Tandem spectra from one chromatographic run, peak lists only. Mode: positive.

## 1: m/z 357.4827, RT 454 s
Ion m/z	RA
265.2503	999
247.2353	805
339.2993	638
296.2806	546
120.0828	481
287.0365	472
267.2639	462
308.2321	462
205.0980	416
190.9929	407
216.1485	407
314.2928	379
315.2973	351
149.1325	342
321.3181	342
140.1430	333
292.8927	333
213.0761	314
265.2778	287
266.1049	278
326.0327	278
343.1746	278
355.3002	259
314.8664	240
355.2361	222
293.9766	213
339.2783	213
169.1353	157
266.3062	157
339.3444	92
176.1614	46

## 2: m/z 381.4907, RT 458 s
Ion m/z	RA
375.2640	999
75.0383	803
323.3437	785
379.2760	785
342.8541	749
339.1833	732
314.2242	696
318.7694	660
247.0141	643
359.4229	553
327.0072	517
376.7340	482
363.2317	428
378.9890	178
186.2327	107

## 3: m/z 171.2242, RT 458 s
Ion m/z	RA
138.9795	999
156.9647	843
128.0877	765
130.0044	702
101.9306	515

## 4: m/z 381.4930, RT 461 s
Ion m/z	RA
340.1806	999
238.8885	940
351.7907	920
366.8622	881
295.1035	862
239.9013	842
270.9796	823
169.1612	803
315.0005	803
338.3298	784
370.2543	784
171.1389	705
226.9460	686
169.9696	646
131.0888	627
325.1996	607
361.9282	529
379.1903	470
379.3260	353
379.2911	274
375.4335	98

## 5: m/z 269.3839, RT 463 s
Ion m/z	RA
251.2352	999
233.2247	735
194.9012	495
95.0946	462
107.0847	429
139.1485	413
230.9505	405
202.9807	388
211.1116	380
134.9997	330
153.1292	330
163.1394	330
157.1543	314
227.0571	314
267.1839	314
75.8731	305
97.0998	297
267.1375	281
209.2164	272
213.1896	272
119.0863	264
197.0768	256
199.1661	206
251.2005	206
97.1292	190

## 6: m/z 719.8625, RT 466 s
Ion m/z	RA
676.0843	999
716.9684	904
716.4557	897
717.4971	510
718.1817	489
691.2152	469
675.4083	448
609.5115	428
315.0151	415
686.2022	415
301.2093	408
699.6476	401
676.7339	394
666.9800	387
607.9209	380
675.7297	380
704.7675	380
717.9563	380
615.7021	374
671.2881	367
700.3057	367
716.6049	367
253.1407	360
717.4086	353
428.8826	347
715.9521	347
133.0853	340
660.7253	340
695.7530	340
545.3779	326
716.0054	326

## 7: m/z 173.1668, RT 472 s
Ion m/z	RA
151.9843	999
130.0386	925
133.9844	870
107.9679	814
131.9859	777
171.0715	703
171.1353	592
171.0533	536
116.1367	481
126.1406	462

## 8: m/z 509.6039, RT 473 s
Ion m/z	RA
496.2715	999
294.9742	909
339.3047	836
197.1524	818
506.3611	818
479.2696	799
427.3431	781
264.9252	745
507.9756	672
284.1733	654
353.2484	636
394.8680	618
325.2685	581
199.0905	563
449.8068	454
351.2356	436
507.3227	436
231.0595	418
105.0683	345
494.4071	309
209.8128	291
451.2715	273
377.9290	254
291.3629	127

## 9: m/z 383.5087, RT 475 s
Ion m/z	RA
338.3395	999
381.2989	402
268.9951	296
266.1082	277
208.0093	258
114.1020	220
287.1256	220
381.1614	220
306.9166	210
311.3211	210
322.3105	210
103.0405	196
314.2243	196
360.1552	196
342.3238	182
273.0176	172
316.0116	172
296.9181	167
292.7771	153
320.9616	153
361.0317	129
181.2029	119
339.3409	100
377.8163	91
216.2363	76
322.6893	76
294.7244	72

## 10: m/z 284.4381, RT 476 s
Ion m/z	RA
211.0855	999
247.2453	864
270.2105	864
125.0923	826
172.1479	807
268.2581	730
129.0917	711
195.1678	711
248.2415	711
87.9762	576

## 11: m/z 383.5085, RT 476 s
Ion m/z	RA
381.2941	999
381.3231	570
338.3404	465
339.3394	374
314.0165	283
287.2203	269
168.0891	251
173.0264	251
295.2134	246
300.1949	242
282.6892	219
257.1454	210
258.1195	210
314.9923	210
197.0405	205
323.2439	201
340.3427	201
256.7722	196
120.8495	192
187.0566	192
302.3604	192
344.1711	192
345.1759	192
354.1764	187
306.3351	178
313.1744	178
130.9819	173
380.8860	173
213.1171	169
360.2014	169
254.9135	164
381.9392	155
327.2242	151
362.0877	151
368.1597	151
305.8546	146

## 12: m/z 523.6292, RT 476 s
Ion m/z	RA
521.3550	999
166.0907	863
190.1197	690
311.3109	678
105.0703	641
521.3958	641
485.3742	616
297.1345	604
173.0761	592
162.9007	542
135.1177	530
506.1070	530
369.2639	506
409.3351	493
414.3180	456
481.3539	456
211.0886	444
256.1508	432
439.1048	419
404.2184	407
400.1521	395
323.2117	382
227.1142	370
381.2861	370
442.0786	370
520.3356	370
270.3122	358
333.8399	358
521.1914	345
483.1760	321
265.8100	308
484.3445	296

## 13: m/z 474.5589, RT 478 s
Ion m/z	RA
184.8887	999
434.2404	903
107.0869	884
166.0883	884
472.3316	846
339.2756	826
463.3287	807
269.9854	788
339.8549	769
472.3655	769
309.1103	749
471.3343	749
276.1571	730
268.2554	711
431.7685	692
385.2794	673
464.8308	673
472.1827	653
384.9632	634
406.9558	634
135.0045	615
449.3801	615
460.3629	576
313.2698	557
471.3745	538
347.3015	519

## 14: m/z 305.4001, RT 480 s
Ion m/z	RA
303.1164	999
135.0022	912
185.1919	804
265.2072	782
212.2294	652

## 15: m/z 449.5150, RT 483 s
Ion m/z	RA
381.2952	999
382.2927	361
447.3066	303
382.3232	245
447.3564	223
199.0226	187
366.1382	187
314.9984	183
90.9913	178
226.9518	161
310.8329	161
382.4285	156
217.1001	152
409.3021	138
368.2009	134
380.8192	125
375.0902	120
270.0860	116
381.3445	116
383.3006	116
107.0866	103
447.2259	103
380.3185	98
327.2120	94
386.4117	94
384.6926	89
355.2400	76
398.9740	71
391.2928	62
384.3727	58
275.0529	49

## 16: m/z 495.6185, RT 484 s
Ion m/z	RA
226.9472	999
493.3303	820
459.2943	776
381.2868	731
247.8995	671
460.3055	671
288.9259	656
452.5009	656
134.9993	596
234.1572	582
291.8648	582
455.2479	537
414.2439	492
452.3697	492
458.8126	477
455.1375	447
455.3413	447
457.1134	417
239.1404	403
398.2149	373
254.7444	328
438.7940	313
185.1099	298
493.2116	298
107.0412	269
155.9837	209
463.2602	179

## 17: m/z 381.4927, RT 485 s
Ion m/z	RA
338.3403	999
210.1206	892
315.1237	892
312.9833	821
244.9664	749
214.0732	732
238.8819	678
295.1168	660
294.0785	607
350.2357	607
315.0036	571
319.2700	482
364.0582	482
379.0696	321
156.1229	286

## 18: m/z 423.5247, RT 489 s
Ion m/z	RA
385.2519	999
294.1717	565
380.3000	565
381.2819	513
351.1200	500
134.9998	487
407.3690	460
421.2770	421
158.0262	407
366.8134	368
336.9448	342
421.3179	302
218.2544	197

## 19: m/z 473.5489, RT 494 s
Ion m/z	RA
270.9736	999
471.1364	741
471.3307	645
406.9433	559
158.9630	537
118.0075	484
200.9561	484
221.1624	462
470.3852	440
128.9540	430
338.9748	430
357.2763	430
318.2478	419
471.2932	408
135.0043	397
386.9525	387
397.3430	387
152.0751	365
268.9693	365
432.2519	365
453.3534	365
465.1178	344
471.1926	322
226.9493	258
471.3680	258
285.2812	193
339.9573	183
456.4642	172

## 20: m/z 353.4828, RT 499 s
Ion m/z	RA
313.2860	999
331.3045	971
351.2194	559
129.0760	495
143.1317	458
285.0998	449
351.2958	449
295.2739	440
319.1607	431
351.2762	422
218.1750	403
153.1616	394
161.1379	394
297.2854	376
224.1671	367
131.0867	357
219.0281	357
273.3106	357
219.1724	348
96.0595	321
127.0989	312
329.1123	312
315.3578	302
332.3075	257
315.1530	202
233.1542	192
327.3531	183
350.8477	156

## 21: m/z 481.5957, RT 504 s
Ion m/z	RA
479.3196	999
278.8918	662
359.1295	637
479.9828	599
443.3434	587
449.2325	575
177.9636	549
184.8806	549
477.4768	549
160.0941	537
411.6819	524
480.0892	512
168.0145	500
180.2323	500
310.6831	500
292.1720	487
357.0322	462
463.8061	462
420.2447	437
309.8594	425
349.1060	425
368.0952	387
140.9808	337
479.2437	337
134.9976	300
333.9602	300
440.1691	287
371.4278	262
476.8987	262
248.7910	250

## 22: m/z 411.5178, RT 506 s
Ion m/z	RA
409.2761	999
372.7520	979
373.2400	958
364.2495	937
215.1730	895
194.1106	875
353.2973	875
206.9693	791
409.2148	791
395.2360	728
250.2494	625
211.8585	604
344.1013	541
341.2466	458
210.9385	396
329.2498	354

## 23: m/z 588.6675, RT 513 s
Ion m/z	RA
554.3700	999
554.8724	942
510.8527	300
233.1134	295
555.8707	282
585.9191	256
555.3727	239
586.3623	226
333.1663	213
253.2516	204
532.3477	200
135.0136	195
344.6918	195
377.2252	195
345.1944	187
391.3252	187
299.0687	174
556.8741	174
317.1413	169
362.8341	165
585.3942	165
586.4442	161
455.0286	156
507.8730	152
586.3986	152
405.9726	148
585.4616	148
558.1097	143
248.1133	139
521.3596	139
562.7118	139
571.3970	139
126.8500	135

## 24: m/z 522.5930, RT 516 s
Ion m/z	RA
488.3242	999
488.8358	491
488.3948	199
456.8341	189
155.1751	185
187.0954	169
463.3176	156
416.1790	150
447.4877	150
483.3334	150
254.1389	143
381.2938	143
259.0762	140
153.0901	133
388.8605	133
253.8662	127
271.2289	127
489.8338	127
503.1077	127
503.9918	127
273.0869	124
520.3240	120
134.9974	117
481.0046	111
519.3268	107
389.3477	98
453.8788	98
372.9437	94
309.9991	91
344.4110	91
520.3830	91

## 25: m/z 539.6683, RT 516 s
Ion m/z	RA
270.9736	999
316.1536	720
425.2398	639
401.9352	616
517.5685	616
253.8284	581
390.9280	581
536.4101	546
449.3885	534
226.9555	511
437.7802	511
483.4301	511
386.8589	500
265.9622	488
537.3737	476
285.1269	465
289.1595	465
417.0851	465
318.2587	453
341.8275	453
336.9157	441
470.2087	430
470.3727	430
359.6801	418
406.9538	418
535.7974	407
331.2059	383
356.3444	383
447.7028	383
421.9146	372
484.3499	372
536.9125	372
133.0809	360

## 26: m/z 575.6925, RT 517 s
Ion m/z	RA
573.3947	999
298.1611	580
135.0068	533
261.1077	495
574.1451	495
493.3858	456
238.9044	447
287.1936	447
317.1762	438
510.3465	438
471.3398	399
498.8949	390
142.1195	371
243.0403	352
327.1985	352
507.3661	352
510.8365	352
538.1997	342
437.2183	333
387.2581	323
554.3792	323
506.1701	314
573.8638	314
572.5061	304
388.8417	295
411.3508	295
508.9405	295
573.2443	295
474.2776	285

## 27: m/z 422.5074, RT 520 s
Ion m/z	RA
218.7688	999
309.1517	904
375.8155	904
419.2491	884
375.2641	845
420.3499	845
315.0149	807
420.2234	807
420.3050	807
201.1676	769
270.9793	769
392.2267	654
95.0849	634
353.9027	634
420.0236	615
352.8965	557
352.1493	538
216.9274	519
226.9521	519

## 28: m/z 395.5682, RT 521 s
Ion m/z	RA
393.2075	999
393.2903	716
147.1137	396
185.1374	389
96.9684	381
215.1785	366
203.1792	358
148.1186	343
133.1037	328
218.9603	328
311.2686	328
339.2971	320
270.9800	312
139.1439	297
261.2521	290
171.1079	282
222.2229	282
145.1012	267
226.9520	267
316.6594	267
373.0742	267
289.2809	259
299.2715	259
330.2357	236
173.1205	229
241.1947	229
235.9118	221
243.1982	145
393.9035	69

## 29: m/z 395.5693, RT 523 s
Ion m/z	RA
393.2035	999
393.3001	478
202.9839	345
101.9429	338
314.1579	338
393.3317	316
255.2094	272
264.9319	257
117.0671	250
353.3235	250
157.1022	242
154.1459	191
393.6554	176

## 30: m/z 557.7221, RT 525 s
Ion m/z	RA
554.3787	999
555.4097	778
135.0113	732
555.3748	662
272.9258	604
412.3964	592
446.9743	569
555.8508	535
553.8822	523
555.3145	523
444.9825	500
226.9505	465
362.9174	465
490.8825	465
487.3357	441
555.4849	441
318.1165	430
494.8450	430
253.0584	418
539.3585	418
554.6317	418
554.8897	418
554.9316	407
310.0062	395
448.8525	395
459.9142	395
217.1064	383
452.0536	383
183.8267	372
303.1429	337
423.9480	337
437.8506	279
315.0010	256
489.0371	232
555.1848	209

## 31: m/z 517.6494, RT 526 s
Ion m/z	RA
515.3578	999
379.9081	588
381.2900	588
158.9600	537
315.0031	520
207.0234	512
261.1404	504
279.1906	411
109.0976	394
515.3079	394
88.8969	378
362.9174	361
259.1307	353
270.9752	353
451.2211	353
313.9319	336
217.1006	327
449.3417	327
480.2412	319
262.1503	294
310.9107	294
381.9702	286
515.4324	286
515.1807	277
226.9523	260
243.9436	260
377.2096	260
236.9215	252
242.1011	252
514.4313	252
368.9848	243
449.3122	235
420.3829	227
447.8877	218
515.3930	218
380.9637	210

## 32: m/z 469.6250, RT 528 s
Ion m/z	RA
265.9612	999
465.1568	825
135.0276	777
226.9435	761
402.3486	729
401.3474	713
463.1163	713
403.0838	682
117.8456	666
233.1422	618
467.3309	618
429.2046	602
387.2973	571
420.9016	555
451.3732	555
455.4237	539
333.9674	523
362.9239	523
467.2681	523
177.1072	507
305.6879	507
342.9063	507
402.4564	507
427.2693	507
138.9211	492
436.3035	444
466.2389	444
393.3553	428
401.1920	428

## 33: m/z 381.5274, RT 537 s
Ion m/z	RA
314.9980	999
226.9541	685
97.8563	581
210.1158	558
379.2458	534
379.2096	511
248.0197	500
316.0018	465
313.1361	453
242.9319	290
140.8250	244

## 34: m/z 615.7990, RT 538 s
Ion m/z	RA
582.8917	999
582.4222	594
341.2249	476
612.4673	436
612.9614	420
226.9497	404
535.3052	396
333.1756	388
595.8646	372
469.4113	365
613.3405	365
309.2296	357
591.1141	333
137.1074	309
165.0132	301
366.4482	293
583.9037	293
236.9159	285
279.1546	285
231.1416	277
477.8512	277
490.9055	277
537.3974	277
135.0046	269
265.9727	269
116.1090	262
289.9792	262
392.0505	254
548.2034	254
418.1185	238
547.2441	238
394.9872	230
478.9480	230

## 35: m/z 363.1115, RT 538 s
Ion m/z	RA
226.9508	999
361.1512	250
137.9287	154
360.3715	133
294.9531	123
194.0830	115
159.9608	107
361.0442	104
361.1018	97
294.9849	89
322.0865	81
158.9734	73
315.8640	55
138.1391	50
360.6548	50
158.9533	47

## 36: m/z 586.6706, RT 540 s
Ion m/z	RA
583.4040	999
270.9698	464
584.3619	372
582.9026	350
583.9049	302
90.8813	272
553.0903	232
298.8380	223
507.2484	223
228.1736	197
226.9503	193
396.3791	193
448.8814	188
477.3843	188
203.0599	184
189.1193	171
450.9875	171
474.9441	171
524.8037	166
245.0010	162
407.1796	162
448.9362	162
566.8627	162
420.8720	158
518.9667	158
571.9146	158
330.9698	153

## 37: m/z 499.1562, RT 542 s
Ion m/z	RA
226.9491	999
497.2181	247
228.9501	223
134.9997	157
331.2853	157
244.9609	153
227.9533	146
362.9232	146
197.0936	139
158.9630	136
320.8622	136
489.0283	136
497.3032	132
387.8964	129
414.1641	129
306.8890	111
364.9368	101
437.4177	97
497.3659	97
294.9492	94
367.3317	84
441.2882	84
468.1223	73
193.2298	66
454.2478	63
227.7774	56

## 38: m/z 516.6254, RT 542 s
Ion m/z	RA
513.8813	999
513.4181	942
273.8308	923
134.9975	848
312.9880	848
514.2964	848
226.9425	829
422.8634	810
143.8564	791
513.9535	791
446.8952	754
469.9456	754
466.9138	735
264.7504	697
347.1568	697
419.4048	697
177.1045	678
243.9345	659
265.9692	659
514.4092	641
505.3691	622
471.2751	566
378.8891	546
310.9988	490
380.8437	490
447.9008	452

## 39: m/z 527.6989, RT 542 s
Ion m/z	RA
525.2908	999
265.9951	551
226.9482	534
227.9488	422
445.9615	422
509.3446	422
524.8505	422
268.9630	413
158.9657	405
209.0354	396
525.3704	388
248.8224	370
315.7399	362
287.1498	345
175.1320	336
360.9946	336
525.4388	336
417.9350	301
267.0541	293
322.8937	293
245.1480	276
442.3216	276
481.1797	267
321.8541	241
405.1434	232
372.8979	198
452.0245	190
435.3149	172
270.9737	155
429.3654	103

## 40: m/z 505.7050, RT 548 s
Ion m/z	RA
313.3041	999
503.2782	985
285.7995	810
437.2228	742
193.1416	702
184.8996	648
372.1724	648
461.6919	594
255.2685	554
141.1629	540
197.2252	540
250.1048	526
379.1411	513
503.3586	486
437.1812	472
442.4559	459
253.2488	446
441.3600	432
441.2847	419
438.1761	405
324.8886	391
438.3678	378
198.2269	364
252.1796	364
346.0198	351
257.8738	257
198.2465	216
255.9634	135

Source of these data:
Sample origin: Homo sapiens
Mass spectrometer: maXis
Sample: extract: ethanol-water (1:1); material: skin swab; clinical group: healthy; method: electrospray ionization (positive), C18 reverse phase, maXis Impact
Dataset: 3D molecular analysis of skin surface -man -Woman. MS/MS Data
